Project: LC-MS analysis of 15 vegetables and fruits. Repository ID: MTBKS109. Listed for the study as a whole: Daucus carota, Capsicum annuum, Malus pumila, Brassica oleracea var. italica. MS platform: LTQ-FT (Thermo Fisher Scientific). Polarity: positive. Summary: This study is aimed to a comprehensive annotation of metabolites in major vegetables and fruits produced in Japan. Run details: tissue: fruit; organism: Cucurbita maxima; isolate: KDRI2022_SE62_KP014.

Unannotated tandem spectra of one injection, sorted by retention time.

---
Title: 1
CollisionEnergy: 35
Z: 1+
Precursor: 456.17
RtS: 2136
data:
  179.98: 9999

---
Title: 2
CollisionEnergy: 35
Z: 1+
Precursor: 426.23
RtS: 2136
data:
  127.00: 976
  133.09: 1084
  162.80: 2237
  216.97: 1113
  231.05: 1651
  240.07: 1448
  241.05: 1595
  258.96: 5707
  276.89: 2417
  293.82: 1313
  295.00: 9999
  305.15: 1373
  310.15: 1429
  356.94: 1559
  367.25: 2162
  380.24: 1212
  381.45: 1324
  385.02: 1333
  393.62: 1505
  407.46: 1726
  408.51: 2405
  409.46: 1932

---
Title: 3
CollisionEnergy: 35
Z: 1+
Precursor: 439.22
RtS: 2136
data:
  144.87: 984
  240.24: 870
  241.26: 1145
  251.14: 733
  258.82: 4345
  277.16: 1902
  285.12: 810
  289.13: 891
  294.89: 3310
  306.89: 1742
  341.13: 1476
  349.15: 1222
  358.07: 1792
  359.11: 1595
  376.16: 908
  393.31: 2119
  394.27: 1157
  395.99: 1781
  401.03: 1020
  403.48: 1122
  410.88: 2142
  421.03: 9999

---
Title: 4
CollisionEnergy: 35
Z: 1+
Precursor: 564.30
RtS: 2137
data:
  302.97: 437
  313.23: 225
  330.45: 355
  331.29: 554
  349.15: 4367
  367.18: 9999
  381.37: 300
  384.31: 888
  384.92: 3166
  398.78: 240
  415.07: 206
  485.47: 456
  497.38: 210
  507.28: 238
  525.75: 254
  528.61: 295
  546.27: 1160
  551.60: 635
  555.28: 278

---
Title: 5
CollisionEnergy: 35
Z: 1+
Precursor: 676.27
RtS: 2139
data:
  367.21: 677
  496.21: 9999
  658.28: 468

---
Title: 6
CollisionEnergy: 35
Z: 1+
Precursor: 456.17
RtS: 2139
data:
  180.01: 9999

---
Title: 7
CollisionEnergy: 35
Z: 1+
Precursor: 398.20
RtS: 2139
data:
  162.91: 274
  200.99: 270
  216.88: 287
  230.95: 343
  240.85: 629
  258.89: 2295
  276.95: 637
  294.89: 9999
  312.77: 1872

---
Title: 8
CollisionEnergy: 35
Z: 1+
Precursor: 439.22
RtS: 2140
data:
  232.27: 1120
  234.81: 980
  259.09: 4177
  276.92: 3022
  289.44: 895
  294.58: 962
  304.79: 875
  305.58: 981
  307.12: 3330
  322.35: 859
  341.07: 1031
  359.10: 1161
  365.14: 1057
  367.47: 927
  388.26: 1076
  393.23: 3152
  395.15: 2683
  395.94: 2026
  401.86: 1307
  410.84: 1737
  421.06: 9999
  422.24: 868

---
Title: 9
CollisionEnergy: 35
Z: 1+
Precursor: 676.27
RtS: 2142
data:
  367.20: 827
  496.22: 9999
  633.46: 216
  658.39: 225

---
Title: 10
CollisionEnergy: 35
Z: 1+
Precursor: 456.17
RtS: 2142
data:
  179.98: 9999

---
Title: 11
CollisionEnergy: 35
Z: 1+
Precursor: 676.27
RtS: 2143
data:
  349.12: 458
  367.20: 958
  368.28: 1499
  496.26: 3496
  497.23: 9999
  512.45: 226
  513.64: 257
  586.81: 208
  590.44: 283
  593.79: 261
  595.28: 235
  596.09: 265
  615.34: 220
  631.34: 209
  633.30: 4487
  634.23: 279
  641.24: 463
  658.09: 648
  659.06: 1016

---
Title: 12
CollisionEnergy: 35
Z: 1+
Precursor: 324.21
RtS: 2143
data:
  212.00: 254
  268.12: 9999

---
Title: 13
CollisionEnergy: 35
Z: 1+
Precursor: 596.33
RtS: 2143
data:
  175.45: 1205
  199.05: 2060
  217.12: 1291
  234.06: 1214
  243.15: 922
  305.83: 922
  362.75: 1424
  368.81: 1470
  380.87: 1251
  398.92: 1894
  434.08: 1086
  446.01: 1380
  464.30: 1644
  525.01: 1703
  530.64: 1589
  533.23: 2663
  542.71: 3435
  560.44: 9999
  564.28: 1044
  565.90: 1383
  577.68: 1871
  578.29: 958

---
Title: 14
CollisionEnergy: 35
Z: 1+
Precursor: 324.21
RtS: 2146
data:
  212.03: 345
  268.11: 9999

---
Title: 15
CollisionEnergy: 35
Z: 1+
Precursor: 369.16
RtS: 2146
data:
  164.06: 694
  181.93: 9999
  206.98: 297
  319.01: 583
  327.17: 314
  336.85: 8090
  350.99: 1640

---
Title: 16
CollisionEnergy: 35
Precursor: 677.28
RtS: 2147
data:
  341.03: 364
  348.18: 394
  349.23: 373
  350.24: 455
  368.18: 1191
  470.29: 344
  496.14: 3208
  497.15: 9999
  522.59: 308
  531.21: 307
  546.94: 846
  554.25: 358
  586.33: 652
  589.08: 277
  600.99: 608
  605.88: 323
  618.82: 420
  631.48: 425
  633.31: 2795
  634.66: 795
  658.45: 1337
  659.27: 1627

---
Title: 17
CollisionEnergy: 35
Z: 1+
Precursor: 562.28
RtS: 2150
data:
  283.21: 499
  300.95: 484
  318.49: 273
  319.11: 1682
  329.16: 2038
  347.04: 2334
  363.92: 643
  365.06: 9999
  382.23: 1363
  383.03: 4560
  480.67: 344
  482.76: 224
  544.04: 238
  544.70: 501

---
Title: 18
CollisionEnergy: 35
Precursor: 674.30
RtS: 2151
data:
  227.26: 561
  285.03: 1296
  313.07: 2641
  330.97: 7612
  440.63: 384
  441.30: 366
  458.99: 4787
  477.02: 2195
  492.87: 407
  494.35: 1983
  494.98: 9999
  510.87: 1717
  517.24: 428
  534.15: 389
  556.67: 322
  620.66: 357
  638.39: 457
  639.03: 1063
  655.58: 446
  656.30: 1466
  656.97: 2673
  665.35: 394

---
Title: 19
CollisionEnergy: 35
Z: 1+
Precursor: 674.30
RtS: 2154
data:
  267.17: 490
  285.13: 1191
  312.98: 2199
  330.92: 5278
  348.99: 213
  440.94: 391
  458.46: 1125
  459.10: 1975
  475.48: 244
  476.46: 690
  477.09: 1678
  492.92: 628
  494.91: 9999
  510.60: 2612
  511.44: 380
  603.04: 248
  620.40: 319
  638.78: 754
  655.90: 339
  656.83: 2968

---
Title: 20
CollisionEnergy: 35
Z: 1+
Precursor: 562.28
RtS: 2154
data:
  283.08: 616
  301.04: 948
  311.22: 286
  318.91: 2619
  329.17: 1659
  346.97: 1964
  365.09: 9999
  382.73: 6430
  544.86: 374

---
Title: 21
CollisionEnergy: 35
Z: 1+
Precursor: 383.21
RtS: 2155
data:
  251.13: 1129
  277.26: 476
  292.50: 378
  308.67: 223
  318.78: 208
  329.22: 271
  333.43: 206
  337.21: 1665
  345.84: 512
  347.18: 441
  350.74: 333
  365.05: 9999
  373.92: 443

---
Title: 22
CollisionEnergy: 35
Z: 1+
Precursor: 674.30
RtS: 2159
data:
  267.09: 345
  285.09: 454
  308.91: 304
  313.06: 2983
  330.92: 3745
  440.55: 286
  441.38: 205
  458.85: 2986
  476.67: 1986
  492.30: 217
  492.96: 1007
  494.86: 9999
  510.78: 1963
  602.91: 398
  620.38: 441
  621.00: 204
  638.89: 1067
  656.31: 2025
  657.07: 1907

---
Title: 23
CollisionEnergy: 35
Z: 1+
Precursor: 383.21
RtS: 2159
data:
  301.19: 208
  319.10: 543
  337.13: 1916
  347.15: 682
  365.02: 9999
  373.85: 322

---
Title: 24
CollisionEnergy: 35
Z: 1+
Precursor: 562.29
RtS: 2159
data:
  283.11: 407
  301.14: 980
  318.88: 2095
  329.05: 1672
  346.99: 1893
  365.01: 9999
  382.04: 1243
  382.99: 5087
  542.36: 322
  544.05: 403

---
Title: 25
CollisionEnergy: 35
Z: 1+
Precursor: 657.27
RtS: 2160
data:
  267.20: 1454
  285.14: 1081
  308.90: 1920
  313.15: 8676
  330.74: 9999
  333.11: 1289
  374.16: 1099
  407.25: 3298
  423.64: 1026
  458.91: 1503
  461.09: 1097
  492.81: 4570
  494.96: 1887
  504.51: 1415
  510.81: 5927
  550.39: 3586
  572.99: 973
  576.21: 887
  608.94: 954
  610.67: 1142
  638.34: 973
  639.12: 1816

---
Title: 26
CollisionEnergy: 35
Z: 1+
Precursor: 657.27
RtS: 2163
data:
  213.04: 853
  284.81: 1119
  308.98: 1997
  313.05: 3108
  330.80: 2861
  407.19: 2236
  453.16: 1075
  487.82: 1501
  492.84: 2607
  494.75: 5483
  502.17: 1849
  505.16: 1781
  510.76: 9999
  514.99: 1103
  550.66: 1199
  560.36: 1814
  572.20: 1435
  575.26: 751
  602.87: 1728
  607.87: 1324
  638.32: 816
  639.42: 1586

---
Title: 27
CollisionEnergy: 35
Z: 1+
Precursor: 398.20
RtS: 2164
data:
  126.97: 352
  144.94: 671
  162.79: 2412
  183.04: 320
  191.05: 376
  200.95: 1451
  216.83: 949
  218.40: 590
  231.08: 1133
  241.12: 789
  248.59: 1902
  249.20: 804
  258.79: 3969
  276.82: 1366
  294.19: 1346
  294.92: 9999
  344.66: 598
  353.07: 425
  356.76: 466
  362.97: 917
  380.35: 934
  380.98: 1411

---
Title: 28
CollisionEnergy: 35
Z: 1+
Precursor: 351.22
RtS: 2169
data:
  288.14: 409
  306.12: 523
  316.15: 204
  334.09: 9999

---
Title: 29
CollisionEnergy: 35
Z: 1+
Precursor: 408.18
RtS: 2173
data:
  161.91: 1067
  261.97: 4172
  279.04: 9999
  333.19: 1031
  390.16: 286

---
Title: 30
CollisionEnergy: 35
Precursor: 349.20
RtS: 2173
data:
  285.20: 741
  303.15: 1603
  313.06: 716
  331.06: 9999

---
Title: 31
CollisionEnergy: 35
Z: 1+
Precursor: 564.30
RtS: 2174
data:
  285.18: 1914
  303.19: 807
  312.98: 627
  331.17: 4887
  348.52: 854
  349.15: 9999
  366.35: 532
  367.00: 3803
  506.03: 260
  528.18: 501
  544.82: 215
  546.24: 637
  550.41: 286

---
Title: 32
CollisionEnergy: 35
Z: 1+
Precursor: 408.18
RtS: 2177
data:
  161.86: 1055
  259.13: 214
  260.09: 390
  261.28: 876
  262.12: 3862
  279.01: 9999
  333.19: 1249
  390.15: 339

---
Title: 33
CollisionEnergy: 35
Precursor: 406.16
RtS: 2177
data:
  259.06: 9999
  388.08: 406

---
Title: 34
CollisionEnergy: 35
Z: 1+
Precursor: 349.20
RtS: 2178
data:
  146.88: 393
  158.04: 275
  203.09: 314
  260.93: 255
  262.16: 365
  285.04: 956
  303.03: 1774
  304.15: 864
  313.08: 784
  331.06: 9999
  332.20: 947

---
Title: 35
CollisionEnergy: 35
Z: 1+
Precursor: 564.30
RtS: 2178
data:
  223.33: 399
  254.80: 533
  267.09: 318
  284.99: 1076
  303.16: 1412
  313.20: 1216
  331.04: 4831
  348.41: 1410
  349.09: 9999
  366.68: 2822
  402.16: 691
  428.25: 291
  470.31: 318
  482.78: 446
  489.92: 367
  509.26: 835
  510.83: 325
  520.54: 365
  528.18: 738
  528.83: 278
  546.49: 1371
  551.87: 583

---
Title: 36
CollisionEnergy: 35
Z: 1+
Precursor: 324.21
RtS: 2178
data:
  212.04: 312
  268.10: 9999
  278.95: 328

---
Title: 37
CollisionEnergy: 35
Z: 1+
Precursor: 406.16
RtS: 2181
data:
  259.04: 9999
  388.10: 428

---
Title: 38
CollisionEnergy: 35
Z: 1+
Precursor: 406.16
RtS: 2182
data:
  161.96: 1163
  259.08: 558
  260.21: 779
  261.10: 2673
  262.04: 4331
  279.06: 9999
  333.14: 1180
  390.17: 516

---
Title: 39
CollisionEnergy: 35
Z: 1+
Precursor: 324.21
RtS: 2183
data:
  211.98: 330
  268.11: 9999
  278.98: 366

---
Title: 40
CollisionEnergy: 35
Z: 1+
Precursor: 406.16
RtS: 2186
data:
  259.05: 9999
  388.14: 450

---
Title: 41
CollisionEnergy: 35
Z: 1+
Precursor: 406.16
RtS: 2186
data:
  259.10: 5219
  260.08: 9999
  286.00: 233
  389.17: 568

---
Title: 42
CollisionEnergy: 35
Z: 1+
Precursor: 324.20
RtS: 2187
data:
  212.08: 307
  268.10: 9999
  279.11: 351

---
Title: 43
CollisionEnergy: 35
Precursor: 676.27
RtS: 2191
data:
  317.17: 427
  335.11: 200
  367.07: 970
  496.19: 9999

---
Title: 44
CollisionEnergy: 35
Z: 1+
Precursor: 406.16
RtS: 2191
data:
  259.08: 4772
  260.09: 9999
  285.95: 250
  389.18: 565

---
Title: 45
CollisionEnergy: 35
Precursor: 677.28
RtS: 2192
data:
  272.05: 315
  300.29: 220
  317.05: 252
  336.08: 333
  367.22: 881
  368.12: 899
  406.79: 933
  471.31: 354
  496.10: 3398
  497.26: 9999
  512.98: 302
  533.96: 308
  542.56: 918
  543.91: 697
  564.31: 257
  576.81: 372
  640.50: 253
  644.99: 278
  652.39: 490
  655.97: 259
  658.61: 311

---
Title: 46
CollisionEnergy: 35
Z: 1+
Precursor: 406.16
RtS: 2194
data:
  259.16: 6205
  260.11: 9999
  285.98: 232
  389.20: 571

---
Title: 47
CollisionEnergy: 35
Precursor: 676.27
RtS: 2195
data:
  273.14: 204
  317.22: 481
  367.21: 1157
  496.16: 9999

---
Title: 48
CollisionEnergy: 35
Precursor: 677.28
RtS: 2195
data:
  299.36: 454
  318.37: 417
  336.35: 725
  367.39: 734
  368.32: 1067
  397.35: 551
  400.19: 592
  433.28: 391
  444.25: 727
  479.71: 535
  496.20: 3908
  497.11: 9999
  515.21: 442
  541.60: 577
  542.93: 428
  545.27: 339
  644.17: 573
  647.13: 412
  657.75: 1330
  658.82: 507
  664.49: 309
  665.46: 503

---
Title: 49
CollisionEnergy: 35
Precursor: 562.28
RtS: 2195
data:
  265.24: 374
  269.33: 363
  283.14: 1081
  301.16: 1979
  303.14: 312
  319.03: 2219
  324.28: 521
  329.09: 2468
  346.99: 3488
  364.55: 633
  365.16: 9999
  382.11: 604
  383.07: 743
  401.21: 364
  433.09: 243
  447.44: 343
  452.68: 545
  471.63: 467
  529.06: 497
  533.14: 388
  544.07: 844
  547.29: 356

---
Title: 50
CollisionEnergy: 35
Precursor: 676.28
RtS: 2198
data:
  299.30: 207
  317.06: 745
  367.23: 1109
  430.18: 263
  461.42: 344
  496.22: 9999
  513.97: 308
  640.28: 204
  647.53: 265

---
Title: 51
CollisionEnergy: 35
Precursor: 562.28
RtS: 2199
data:
  217.26: 355
  241.12: 556
  273.38: 341
  283.32: 437
  287.10: 314
  301.11: 2939
  318.09: 276
  319.11: 2744
  329.10: 2293
  330.20: 315
  347.03: 3537
  365.00: 9999
  382.96: 1833
  433.13: 402
  439.70: 289
  452.66: 235
  518.78: 316
  526.75: 893
  543.86: 430
  545.14: 256
  548.89: 448
  553.97: 239

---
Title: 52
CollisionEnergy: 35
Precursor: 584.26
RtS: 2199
data:
  164.77: 316
  206.95: 6176
  225.01: 8988
  242.41: 1675
  243.02: 7953
  301.67: 411
  387.09: 1378
  404.64: 1626
  422.30: 632
  453.38: 475
  468.37: 324
  477.87: 420
  493.50: 385
  526.63: 354
  530.39: 394
  549.10: 9999
  549.73: 417
  555.74: 438
  561.56: 689
  565.17: 1210
  566.21: 2226
  567.05: 796

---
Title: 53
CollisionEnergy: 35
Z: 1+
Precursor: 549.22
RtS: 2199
data:
  161.04: 685
  165.01: 882
  173.06: 225
  179.11: 230
  189.21: 656
  205.39: 423
  206.92: 3454
  224.91: 3547
  309.37: 302
  314.99: 265
  335.18: 242
  369.17: 2644
  371.52: 314
  387.06: 9999
  478.13: 233
  495.20: 272
  499.65: 253
  502.88: 348
  505.14: 360
  527.00: 235
  531.22: 563
  540.01: 384

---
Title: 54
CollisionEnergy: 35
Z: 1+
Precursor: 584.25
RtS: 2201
data:
  189.14: 493
  206.97: 3469
  224.89: 6928
  242.73: 9999
  310.43: 310
  386.89: 970
  403.72: 493
  404.66: 1627
  422.28: 228
  437.10: 266
  443.04: 367
  511.10: 241
  513.07: 225
  530.88: 319
  548.63: 869
  549.25: 3193
  565.88: 573
  566.76: 1048
  568.13: 396
  574.69: 351

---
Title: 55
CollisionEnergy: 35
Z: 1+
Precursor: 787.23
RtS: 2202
data:
  317.00: 3681
  380.95: 422
  409.15: 629
  440.18: 466
  463.24: 910
  478.90: 9999
  479.53: 556
  570.37: 391
  607.00: 435
  625.12: 5248
  629.23: 422
  640.91: 8656
  671.14: 463
  696.39: 426
  724.18: 355
  734.20: 411
  755.68: 356
  762.36: 352
  763.83: 809
  767.85: 516
  769.55: 2231
  778.51: 485

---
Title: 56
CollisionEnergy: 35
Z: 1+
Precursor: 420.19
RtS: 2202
data:
  126.98: 283
  132.80: 427
  144.91: 917
  156.97: 399
  162.85: 566
  174.80: 436
  186.92: 441
  205.04: 1433
  216.97: 1457
  222.98: 520
  234.91: 705
  240.23: 302
  240.97: 965
  252.93: 1445
  258.84: 4592
  270.78: 2446
  276.83: 1119
  287.93: 687
  294.84: 9999
  384.77: 815
  402.34: 828
  403.02: 310

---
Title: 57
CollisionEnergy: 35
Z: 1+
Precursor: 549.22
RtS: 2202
data:
  161.05: 782
  164.95: 425
  179.11: 239
  206.99: 4094
  224.94: 3083
  242.63: 497
  287.30: 326
  310.18: 509
  315.29: 297
  350.81: 870
  363.23: 488
  369.21: 3423
  386.47: 779
  387.22: 9999
  460.45: 403
  461.25: 352
  463.51: 427
  467.70: 533
  508.12: 275
  530.60: 618
  531.24: 1118
  541.01: 327

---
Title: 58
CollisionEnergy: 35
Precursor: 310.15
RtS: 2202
data:
  99.92: 790
  104.83: 277
  143.96: 287
  145.92: 9999
  146.96: 306
  148.04: 245
  189.11: 261
  264.17: 1274
  292.13: 908

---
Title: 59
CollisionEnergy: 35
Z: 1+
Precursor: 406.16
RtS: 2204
data:
  161.95: 1157
  259.07: 1047
  260.09: 1903
  261.10: 3847
  262.10: 2771
  279.02: 9999
  333.11: 626
  390.17: 503

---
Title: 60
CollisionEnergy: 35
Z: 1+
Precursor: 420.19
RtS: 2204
data:
  126.81: 341
  132.88: 550
  144.83: 1108
  156.91: 406
  162.84: 1012
  174.82: 335
  187.01: 490
  205.07: 1010
  216.96: 1250
  223.06: 645
  235.01: 377
  240.93: 1169
  252.26: 438
  252.96: 1407
  258.28: 322
  258.95: 3835
  270.90: 2073
  276.99: 1378
  287.94: 375
  294.88: 9999
  384.80: 784
  402.73: 738

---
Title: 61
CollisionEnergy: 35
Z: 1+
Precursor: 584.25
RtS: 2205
data:
  165.00: 208
  189.08: 230
  206.96: 4873
  224.92: 8236
  242.78: 9999
  318.13: 203
  324.93: 496
  369.06: 227
  387.02: 601
  400.70: 341
  404.12: 1183
  404.87: 583
  531.21: 302
  549.17: 3379
  565.56: 490
  566.48: 846

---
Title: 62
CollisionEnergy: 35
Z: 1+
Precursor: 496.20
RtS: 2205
data:
  185.09: 505
  202.09: 1041
  220.11: 9999
  412.10: 254
  478.07: 309

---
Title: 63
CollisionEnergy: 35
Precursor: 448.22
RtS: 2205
data:
  139.06: 2225
  166.05: 1671
  240.93: 5795
  255.04: 1981
  258.79: 4677
  277.07: 4882
  294.70: 1941
  302.39: 1833
  316.14: 2629
  367.20: 2522
  369.31: 5048
  385.38: 3396
  394.19: 2125
  402.33: 2434
  402.97: 1916
  404.19: 1691
  405.21: 1572
  411.96: 4741
  427.94: 2651
  430.26: 9999
  432.11: 4316
  439.78: 6362
